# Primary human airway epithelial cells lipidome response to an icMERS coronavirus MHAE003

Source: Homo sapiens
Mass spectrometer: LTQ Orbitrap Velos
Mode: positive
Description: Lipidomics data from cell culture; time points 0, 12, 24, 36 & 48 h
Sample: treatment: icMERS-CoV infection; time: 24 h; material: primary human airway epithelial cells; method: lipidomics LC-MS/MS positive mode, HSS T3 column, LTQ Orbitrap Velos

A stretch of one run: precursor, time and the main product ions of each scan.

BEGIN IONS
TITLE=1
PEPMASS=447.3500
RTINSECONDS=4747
99.1317 16
141.1419 66
149.1245 7
287.7039 4
289.1972 100
290.0171 9
348.3046 3
361.1934 3
362.3224 6
387.3155 10
388.2788 3
389.4458 14
390.3973 5
391.7674 4
401.4887 4
405.4230 8
406.4836 3
411.7592 3
428.8443 3
431.2094 62
432.2990 3
438.9580 5
END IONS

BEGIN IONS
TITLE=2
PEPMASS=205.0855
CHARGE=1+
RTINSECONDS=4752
59.0458 5
75.0031 14
123.1240 44
127.1110 4
136.1257 12
137.0414 3
146.8963 32
149.9124 9
161.1670 17
163.1219 100
164.0283 16
176.2090 9
187.2285 75
END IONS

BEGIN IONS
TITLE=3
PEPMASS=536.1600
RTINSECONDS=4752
149.0447 39
167.0553 15
221.0840 9
223.0632 10
239.0954 5
281.0511 53
297.0822 3
299.0616 100
302.9068 4
320.9191 8
322.9145 4
341.0172 7
344.9764 11
358.8439 5
359.0287 15
415.0363 52
417.8568 26
434.8593 5
451.8624 7
476.7568 3
476.8700 57
503.1063 10
END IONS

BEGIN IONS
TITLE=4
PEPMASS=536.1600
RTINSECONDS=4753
281.1396 18
476.7970 4
503.2704 38
517.7893 8
519.2563 100
END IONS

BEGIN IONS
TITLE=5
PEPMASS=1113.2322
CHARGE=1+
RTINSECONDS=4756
269.2229 10
512.2885 7
529.3481 10
530.6276 5
553.8621 6
558.9081 8
706.8350 9
716.8914 5
755.7968 7
782.9349 6
786.3442 7
798.7083 6
911.2948 5
938.6259 6
1015.2684 5
1022.2168 6
1028.2013 24
1049.6527 6
1053.1940 31
1054.1265 16
1071.5499 12
1095.5253 100
END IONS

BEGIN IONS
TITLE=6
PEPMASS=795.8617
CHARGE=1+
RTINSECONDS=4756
118.1227 2
132.1382 17
184.0731 3
352.3936 14
646.7195 6
664.7316 100
678.7499 3
END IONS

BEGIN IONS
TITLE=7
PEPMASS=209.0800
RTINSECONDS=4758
149.1074 58
149.9159 6
153.0237 5
164.1431 2
166.1169 3
167.1582 49
168.1482 4
189.9475 5
191.1233 100
192.0455 8
END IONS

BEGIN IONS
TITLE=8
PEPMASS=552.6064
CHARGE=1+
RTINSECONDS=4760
534.8303 100
535.7875 40
END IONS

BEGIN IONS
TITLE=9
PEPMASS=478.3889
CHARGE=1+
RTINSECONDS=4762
95.0858 3
102.1275 8
109.1014 5
111.1163 4
123.1172 4
167.9937 5
263.9015 8
281.9097 4
304.9042 16
322.9146 35
359.8443 4
360.8385 43
418.8540 15
419.8523 100
429.1861 2
437.8604 4
439.6584 2
460.2261 2
END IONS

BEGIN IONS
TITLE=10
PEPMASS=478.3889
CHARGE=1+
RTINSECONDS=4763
275.3193 7
291.9225 8
309.3377 8
320.7052 8
337.4050 16
348.8164 11
359.8126 9
362.3130 9
376.4427 16
379.9401 8
391.3008 11
393.3120 30
394.2443 13
418.2587 62
419.2911 29
420.3723 40
421.4635 16
436.6583 9
441.7262 10
450.8394 10
461.4513 100
462.4127 11
END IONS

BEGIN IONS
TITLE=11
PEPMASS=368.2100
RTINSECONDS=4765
132.1503 100
283.0642 2
308.3629 7
310.3628 7
332.1913 2
340.4047 5
350.4121 20
351.3385 7
END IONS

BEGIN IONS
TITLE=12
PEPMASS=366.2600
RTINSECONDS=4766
127.8556 5
139.9974 3
168.1871 6
221.2309 5
240.3000 4
263.3003 9
266.2658 8
268.2797 5
281.2916 6
282.2548 9
294.3414 11
306.3551 28
307.2554 9
308.3048 12
309.2306 4
322.3871 9
323.7271 7
324.3874 15
331.3395 13
336.2486 4
348.2610 100
349.3907 46
END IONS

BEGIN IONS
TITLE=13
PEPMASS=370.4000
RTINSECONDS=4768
105.1242 10
128.1285 18
130.1042 10
170.1589 26
179.1816 10
209.9280 9
264.1844 13
281.9780 43
285.2855 100
286.1541 20
287.3340 12
295.0661 10
308.2956 14
310.1857 92
312.2109 37
313.2959 21
314.2014 22
329.2043 63
354.2859 17
END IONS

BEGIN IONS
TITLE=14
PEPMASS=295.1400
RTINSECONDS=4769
139.1476 2
141.1441 6
155.1809 2
206.9734 3
235.2470 8
236.2410 5
238.2654 100
239.2783 4
241.2761 2
249.2902 3
253.2976 9
259.2943 4
278.3133 40
279.2075 3
END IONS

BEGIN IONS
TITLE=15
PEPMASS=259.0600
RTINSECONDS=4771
75.9537 3
98.1347 4
115.9661 4
129.1269 4
156.0537 3
160.8266 3
168.2025 3
174.0770 6
177.1267 3
183.1939 12
185.2203 100
199.2487 52
200.1627 34
203.2597 26
213.2384 7
218.1874 2
223.2797 9
229.2530 40
231.0843 14
232.0529 5
241.2298 85
242.2556 16
END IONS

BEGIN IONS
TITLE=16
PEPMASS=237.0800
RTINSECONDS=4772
116.9680 37
134.9785 4
195.0359 100
237.0830 12
END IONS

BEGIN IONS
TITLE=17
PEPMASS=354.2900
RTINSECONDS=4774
175.1480 100
176.0445 3
267.1997 2
294.2695 4
295.3370 3
311.1128 2
326.7145 3
335.8270 3
337.4158 64
338.1366 3
END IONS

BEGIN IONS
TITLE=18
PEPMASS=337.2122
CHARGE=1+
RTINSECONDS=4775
125.0231 8
139.1528 3
167.1955 2
178.2194 4
179.1028 15
180.1562 6
181.1421 7
189.2408 3
197.2137 3
222.1483 3
238.1726 16
249.2446 5
266.1129 2
273.2529 4
277.2808 33
279.3192 15
281.7127 3
294.2853 3
319.3215 100
320.3053 35
END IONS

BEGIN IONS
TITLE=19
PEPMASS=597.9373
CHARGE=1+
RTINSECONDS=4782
354.3011 11
375.2000 8
382.3158 9
411.4028 10
426.5091 10
428.2472 11
455.3720 9
513.3879 27
524.5786 11
536.6951 10
537.6893 32
538.4824 28
540.4553 17
541.4568 13
551.5834 10
552.6351 9
554.5132 15
556.1985 13
561.7729 28
579.5656 74
580.6701 100
581.7176 64
END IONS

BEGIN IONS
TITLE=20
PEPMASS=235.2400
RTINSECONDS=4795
97.0079 3
119.0395 3
122.1022 4
135.1607 5
138.1743 100
151.1333 2
153.1681 25
165.1875 11
175.2223 40
176.1454 9
178.2176 85
179.0851 9
189.1919 10
191.2302 5
193.1612 83
218.2383 19
220.1797 2
END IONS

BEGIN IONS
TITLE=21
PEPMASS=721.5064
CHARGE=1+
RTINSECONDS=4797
184.0810 59
477.4074 13
580.7988 26
595.4631 39
597.8284 37
605.3807 17
619.9991 15
636.4263 31
637.4065 18
659.8401 14
661.3531 80
662.8483 17
663.8020 29
665.1611 20
678.9475 21
685.8556 14
686.8079 14
690.0870 15
702.8256 66
703.8029 100
704.8726 60
714.3357 24
END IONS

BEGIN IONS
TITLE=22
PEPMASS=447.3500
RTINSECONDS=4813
99.1112 9
141.1155 52
149.1466 6
253.1286 3
289.2007 100
303.3024 2
307.3180 29
363.4186 3
371.2930 2
372.7876 2
387.4297 4
389.3868 7
390.2786 3
391.4135 3
412.4870 6
431.3127 43
END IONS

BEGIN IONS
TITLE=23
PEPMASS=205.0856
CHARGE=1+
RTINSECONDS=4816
125.0748 4
131.0164 2
137.1589 3
149.0940 100
162.1964 3
164.1190 22
176.8479 2
END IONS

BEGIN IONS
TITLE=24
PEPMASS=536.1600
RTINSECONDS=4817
149.0447 41
167.0552 15
221.0838 9
223.0633 9
239.0944 6
281.0508 53
299.0614 100
302.9084 5
320.9191 12
322.9142 8
341.0176 5
344.9756 16
358.8435 7
359.0282 16
415.0359 51
417.8566 37
433.8503 4
434.8600 7
451.8618 10
476.7560 4
476.8694 69
503.1071 6
END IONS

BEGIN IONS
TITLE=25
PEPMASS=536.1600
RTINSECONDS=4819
281.1337 19
417.9590 3
476.0538 5
477.0333 5
502.7440 3
503.3729 34
517.7416 7
519.2387 100
END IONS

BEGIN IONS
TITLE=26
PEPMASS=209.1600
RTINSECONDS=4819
123.1027 3
133.1563 3
139.1473 4
149.0752 71
149.8579 8
164.1947 2
167.1102 47
167.9748 4
189.7865 5
191.2004 100
END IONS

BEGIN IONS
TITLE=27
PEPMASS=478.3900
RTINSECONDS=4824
97.1011 2
102.1275 9
107.9680 2
109.1010 4
111.1167 3
123.1170 4
167.9933 4
304.9051 12
311.0415 2
322.9140 28
360.8383 26
378.8497 3
418.8546 14
419.8522 100
437.8687 3
460.4046 2
END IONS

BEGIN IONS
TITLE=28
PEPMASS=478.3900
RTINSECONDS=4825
153.1418 7
305.3207 10
360.8862 18
362.4308 10
393.4261 31
394.2182 18
396.0611 11
404.6743 7
415.2366 8
416.4982 19
417.7876 8
418.4483 62
419.4670 45
420.4184 40
421.3769 17
433.4647 31
434.3186 21
437.3809 18
443.4898 10
450.4912 19
459.7106 42
461.4586 100
END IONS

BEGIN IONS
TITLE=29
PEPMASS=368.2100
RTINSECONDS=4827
115.1452 6
124.0868 3
141.1268 9
178.8309 3
181.9811 6
205.1771 4
270.8689 7
279.2213 4
281.0237 4
283.1449 9
308.3229 34
309.3652 18
310.3495 20
311.3183 9
312.1843 4
324.3573 11
325.4034 9
326.1801 6
349.6817 27
350.3825 100
351.3943 41
352.2987 6
END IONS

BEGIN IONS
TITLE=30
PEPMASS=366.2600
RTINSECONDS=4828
132.0432 35
154.1458 100
164.9624 23
184.0304 44
212.8756 18
222.2491 19
236.2815 31
246.0849 20
303.2554 39
307.3464 57
308.3488 99
309.2597 74
324.3709 70
325.3496 18
330.6525 27
331.8000 38
END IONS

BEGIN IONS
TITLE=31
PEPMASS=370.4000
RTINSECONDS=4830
125.8849 5
148.1620 7
182.1891 5
195.2431 12
204.1078 9
227.2192 8
239.2983 5
260.2566 7
268.2891 5
269.0785 10
281.3396 6
285.1779 11
286.0461 5
310.3398 33
312.3163 19
313.2378 21
314.2288 6
326.2016 15
329.2596 50
342.3203 7
353.3423 100
354.4322 11
END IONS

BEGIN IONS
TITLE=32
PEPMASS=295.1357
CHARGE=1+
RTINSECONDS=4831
138.1365 9
139.0474 3
156.2008 6
173.0901 2
179.1501 10
182.0248 6
183.9960 3
196.2508 66
197.2329 12
199.1965 2
207.1996 4
219.2429 3
239.0475 18
251.0424 4
277.3147 100
278.3397 75
END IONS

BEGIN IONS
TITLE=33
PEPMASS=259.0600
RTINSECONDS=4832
129.1534 22
132.0895 4
135.0744 8
135.8589 4
141.1822 6
143.0101 10
157.9781 12
167.0889 4
173.9260 11
185.2140 100
186.2015 10
197.2388 7
200.2402 40
201.0358 14
213.2423 14
215.2701 14
217.1714 40
230.2024 7
241.3035 85
242.2684 68
243.9488 6
END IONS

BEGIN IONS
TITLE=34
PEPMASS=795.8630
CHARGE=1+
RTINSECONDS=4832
118.1227 3
132.1381 15
184.0728 3
664.7314 100
678.7470 10
END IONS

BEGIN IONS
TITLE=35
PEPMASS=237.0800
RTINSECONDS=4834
116.9681 36
134.9786 4
195.0360 100
237.0831 12
END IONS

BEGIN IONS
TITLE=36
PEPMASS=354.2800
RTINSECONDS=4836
103.1264 100
175.1324 64
319.3831 2
335.7452 5
337.4167 44
END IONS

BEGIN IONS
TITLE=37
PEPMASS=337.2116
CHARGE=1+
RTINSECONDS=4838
123.1508 4
140.0870 4
152.1188 3
175.2016 8
179.1062 10
181.2180 3
211.2131 3
223.2191 6
231.2210 3
239.3006 3
247.2606 3
249.3059 11
263.2935 7
265.2582 7
279.2909 8
281.3524 5
283.2001 3
291.1607 6
294.3627 4
301.3224 11
319.3060 100
320.3341 16
END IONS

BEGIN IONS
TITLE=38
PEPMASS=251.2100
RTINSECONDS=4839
117.0920 6
123.1072 3
124.1644 15
134.1166 3
138.1691 4
139.1645 14
140.1795 4
152.1413 3
153.2014 12
154.1837 100
175.1583 3
180.2015 8
191.1464 19
192.1920 6
194.1949 30
195.0589 4
209.2525 8
210.2467 2
223.2222 4
233.2162 46
234.2827 28
235.0343 2
END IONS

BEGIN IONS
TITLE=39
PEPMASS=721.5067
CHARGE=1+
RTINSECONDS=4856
184.0730 100
185.0768 8
420.1429 2
424.7200 3
469.1990 3
595.3376 3
619.6801 2
END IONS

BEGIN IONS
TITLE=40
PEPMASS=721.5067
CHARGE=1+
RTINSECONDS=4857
184.1982 28
479.7306 14
575.7643 11
578.7823 11
579.7211 11
580.7433 16
595.6242 44
597.6967 21
604.8567 18
624.0858 19
633.6603 16
636.3400 37
637.3752 16
661.5383 49
663.8665 28
685.6501 31
686.5935 24
702.9763 37
703.7775 100
704.8159 46
710.9706 11
713.1113 12
END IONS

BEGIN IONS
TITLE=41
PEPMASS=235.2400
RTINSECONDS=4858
113.0716 5
119.0988 2
123.1242 7
132.1593 37
133.0367 5
135.0884 5
138.0961 100
139.1072 3
153.9879 4
161.1285 3
165.1609 16
176.2277 14
177.1882 19
180.2292 3
192.2189 7
193.1509 82
207.2519 10
217.2558 76
218.2388 12
END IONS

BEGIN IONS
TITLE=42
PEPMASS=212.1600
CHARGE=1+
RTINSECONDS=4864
78.0982 3
98.1118 17
112.1121 11
135.9530 13
152.1988 100
167.0116 15
168.1399 29
184.1242 5
210.0876 13
END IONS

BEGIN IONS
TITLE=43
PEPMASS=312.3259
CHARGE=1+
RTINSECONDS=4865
93.1071 15
125.1124 48
135.0834 15
168.1823 17
182.8534 24
210.1635 13
227.0955 100
237.2744 15
240.2886 46
253.2303 55
264.1971 12
269.2514 15
271.2407 12
277.1135 27
278.3089 18
285.2141 28
END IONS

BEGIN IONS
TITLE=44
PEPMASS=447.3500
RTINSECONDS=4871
99.1276 9
141.1473 54
149.0940 7
235.1883 6
287.8986 5
289.2473 100
307.3123 30
362.1634 3
363.2848 5
387.2813 8
388.4207 3
389.3979 8
390.2848 4
405.4443 2
411.4856 4
429.4677 33
430.4116 15
431.2321 33
431.9156 5
END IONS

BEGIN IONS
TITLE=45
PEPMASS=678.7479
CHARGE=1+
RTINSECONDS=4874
184.1907 4
505.5409 3
593.3610 8
594.3503 5
618.6833 7
620.6404 4
621.5781 4
661.0250 100
661.7808 70
662.7437 10
END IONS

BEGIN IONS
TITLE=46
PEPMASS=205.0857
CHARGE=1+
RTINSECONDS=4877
120.8343 6
145.1189 6
163.1632 100
164.1225 22
177.1183 9
187.2291 63
201.8613 3
END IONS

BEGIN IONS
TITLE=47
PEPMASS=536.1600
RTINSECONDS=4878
149.0447 22
167.0554 8
221.0840 5
223.0633 6
281.0509 32
299.0616 60
302.9084 6
320.9192 14
322.9147 8
341.0173 4
344.9762 7
358.8435 7
359.0281 9
392.8514 5
415.0362 32
417.8568 41
433.8500 6
434.8602 9
451.8621 13
476.8698 100
494.8818 5
503.1064 7
END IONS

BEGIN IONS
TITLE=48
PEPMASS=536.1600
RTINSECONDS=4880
281.1320 20
475.9901 3
477.1313 3
503.2550 33
517.6512 5
519.2282 100
519.9556 4
END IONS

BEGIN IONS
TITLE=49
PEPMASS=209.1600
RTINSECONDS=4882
149.1208 56
150.1801 2
151.1045 9
152.1544 21
153.1947 4
167.0713 36
168.0084 3
191.1348 100
194.1887 2
END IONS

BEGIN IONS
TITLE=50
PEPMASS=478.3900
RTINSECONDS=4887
97.1011 2
102.1280 7
107.9669 2
111.1167 2
167.9936 2
304.9040 13
322.9146 25
360.8387 23
418.8557 14
419.8525 100
436.8539 3
437.8586 3
END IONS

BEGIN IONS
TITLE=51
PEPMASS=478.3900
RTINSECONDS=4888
324.2175 9
337.3893 21
360.4426 17
361.1111 19
380.3128 10
393.1513 19
394.0883 22
416.4193 11
417.3125 16
418.1852 59
419.1581 54
420.0181 61
420.9958 14
434.4861 16
435.3445 12
436.4062 25
437.3293 18
442.7053 11
443.6845 16
459.8148 38
460.5037 100
461.5375 77
END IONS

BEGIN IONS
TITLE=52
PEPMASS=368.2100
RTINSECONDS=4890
132.1555 100
269.3380 2
283.1689 3
308.3533 7
309.1600 3
310.2488 4
324.3164 2
326.3930 3
351.4083 12
END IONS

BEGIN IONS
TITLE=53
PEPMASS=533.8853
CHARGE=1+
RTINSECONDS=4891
347.3270 5
391.3933 7
415.9359 76
431.6697 8
433.7870 14
447.3256 8
448.4108 5
449.1512 11
459.7122 6
460.5007 8
471.5463 8
473.1471 39
474.0919 57
475.1002 100
476.2888 23
488.9219 7
491.2784 14
493.1412 7
498.4529 7
506.1014 6
515.5781 69
517.5123 24
END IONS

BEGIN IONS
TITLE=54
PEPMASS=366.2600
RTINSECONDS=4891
107.9669 27
109.1014 24
154.1200 100
186.1375 21
252.2256 20
260.9232 26
268.3000 44
284.2946 34
286.9311 25
348.2130 38
356.1562 27
END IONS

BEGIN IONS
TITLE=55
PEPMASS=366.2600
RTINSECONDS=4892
125.1402 6
196.2330 7
253.3186 9
266.0973 6
281.0512 15
282.0907 14
284.3392 4
291.2299 4
294.3403 4
305.6679 9
306.3731 30
307.2414 7
308.2285 13
309.2277 20
310.1188 6
324.2982 18
325.1865 5
330.2851 18
348.3766 100
349.4081 40
350.4325 6
356.9995 5
END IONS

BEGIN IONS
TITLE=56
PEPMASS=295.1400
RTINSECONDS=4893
113.0268 3
124.0869 4
125.1386 12
140.1565 68
149.1261 8
170.2106 4
184.0932 4
195.1911 39
196.2491 100
221.2517 23
249.0422 6
253.2263 25
276.3072 14
279.2758 10
END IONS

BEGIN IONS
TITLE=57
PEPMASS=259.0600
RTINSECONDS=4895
129.1431 10
162.1642 100
162.9705 11
171.1935 7
173.1135 3
174.1143 5
185.1430 57
186.1764 4
198.2185 45
199.2416 46
200.1531 32
201.2180 21
203.2529 9
204.2299 4
213.2706 4
215.1728 4
216.1867 26
217.2592 37
218.9144 5
226.9084 4
230.2253 6
242.3079 25
END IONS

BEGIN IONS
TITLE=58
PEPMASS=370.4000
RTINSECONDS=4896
114.1318 7
147.1480 7
195.0503 26
197.2137 9
219.2122 7
227.2827 8
242.2900 9
243.2461 8
282.3146 10
285.2036 31
286.1953 13
295.3163 9
297.2841 7
309.3483 8
310.3120 62
311.2688 38
312.3252 44
313.1890 21
329.2082 47
334.3728 13
353.3987 100
354.3632 12
END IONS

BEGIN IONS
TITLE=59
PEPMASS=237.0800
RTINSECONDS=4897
116.9680 36
134.9785 4
195.0358 100
237.0828 12
END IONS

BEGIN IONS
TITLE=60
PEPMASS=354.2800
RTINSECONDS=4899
103.0777 100
118.1536 38
175.1462 81
294.2408 4
296.3272 3
317.3502 2
318.3687 2
319.3593 2
335.3769 2
337.3285 55
END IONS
